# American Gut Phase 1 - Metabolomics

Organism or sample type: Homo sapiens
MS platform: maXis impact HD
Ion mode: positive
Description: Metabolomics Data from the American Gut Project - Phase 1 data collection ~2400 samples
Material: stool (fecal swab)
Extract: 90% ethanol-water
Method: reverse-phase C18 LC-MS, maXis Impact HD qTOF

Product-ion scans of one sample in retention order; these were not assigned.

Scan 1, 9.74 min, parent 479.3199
mz,intensity
98.9855,20
100.0477,4
132.0767,5
267.1729,9
268.1718,6
310.9976,4
311.1422,7
361.2457,3
435.3609,8
462.9766,4
476.4216,6
477.1477,4
477.2602,4
479.3258,100

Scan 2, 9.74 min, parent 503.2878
mz,intensity
135.1149,25
151.1463,31
206.8867,33
233.1890,25
364.2878,21
399.2441,23
457.2687,30
460.3489,24
486.3960,23
500.4004,23
500.4590,24
501.3087,100
501.3382,93
501.4701,25

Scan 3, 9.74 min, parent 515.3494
mz,intensity
90.9757,63
98.9846,95
283.2644,50
299.9696,73
366.9697,47
397.3818,53
423.2308,53
427.2701,47
457.3491,60
469.3092,65
479.1342,50
512.3804,53
512.5050,100
513.4899,73

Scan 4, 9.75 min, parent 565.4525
mz,intensity
138.0598,16
281.2974,13
282.2814,56
283.2826,18
301.2967,13
310.3082,100
311.3145,13
326.2659,21
345.7440,17
561.3929,13
562.3286,39
563.3382,26
563.4017,18
563.4980,15

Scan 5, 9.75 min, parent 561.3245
mz,intensity
165.0878,5
175.1397,8
282.2746,6
309.3277,6
310.3106,10
473.2786,5
479.3232,7
515.3099,15
516.3186,5
519.2657,7
559.1187,5
559.3818,89
559.5196,7
561.3206,100

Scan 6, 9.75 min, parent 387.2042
mz,intensity
89.0568,5
204.0878,6
235.2318,4
241.1101,4
283.1476,18
305.1166,5
339.3437,11
341.1979,14
365.1205,6
371.2215,10
385.2258,5
385.2625,14
385.2947,8
387.1990,100

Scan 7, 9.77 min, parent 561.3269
mz,intensity
282.2688,10
299.1456,7
310.3143,13
342.3155,6
457.2769,8
473.2615,6
514.3754,7
515.3314,12
517.2553,6
542.2427,8
558.4459,6
559.3816,100
559.5168,19
561.3235,88

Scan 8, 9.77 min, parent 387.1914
mz,intensity
133.1201,4
140.0485,4
151.1437,7
209.1299,6
283.1544,11
284.1498,5
330.1685,5
339.3399,5
341.1892,17
342.1935,5
346.2704,7
385.2552,41
387.1966,100

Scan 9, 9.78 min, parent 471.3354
mz,intensity
137.0995,4
158.9637,7
222.0027,5
268.9437,4
355.9275,5
385.3655,7
399.3203,5
404.9699,7
425.8386,5
467.7939,5
468.4213,17
468.4566,16
468.5423,4
471.3351,100

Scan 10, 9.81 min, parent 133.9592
mz,intensity
92.1086,7
121.9657,3
123.9623,100
133.9580,49

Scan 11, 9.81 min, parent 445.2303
mz,intensity
107.9719,17
275.0331,10
320.2665,14
341.1847,8
351.0459,8
355.2360,11
383.9322,11
399.2328,33
403.2347,9
443.2924,80
443.3344,100

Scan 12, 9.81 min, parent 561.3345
mz,intensity
84.0443,9
98.9859,8
280.1671,6
282.2774,10
309.3322,6
310.3104,6
470.3245,6
515.2752,6
515.3118,14
515.3550,6
521.2002,7
558.5314,6
559.3792,100
559.5143,25
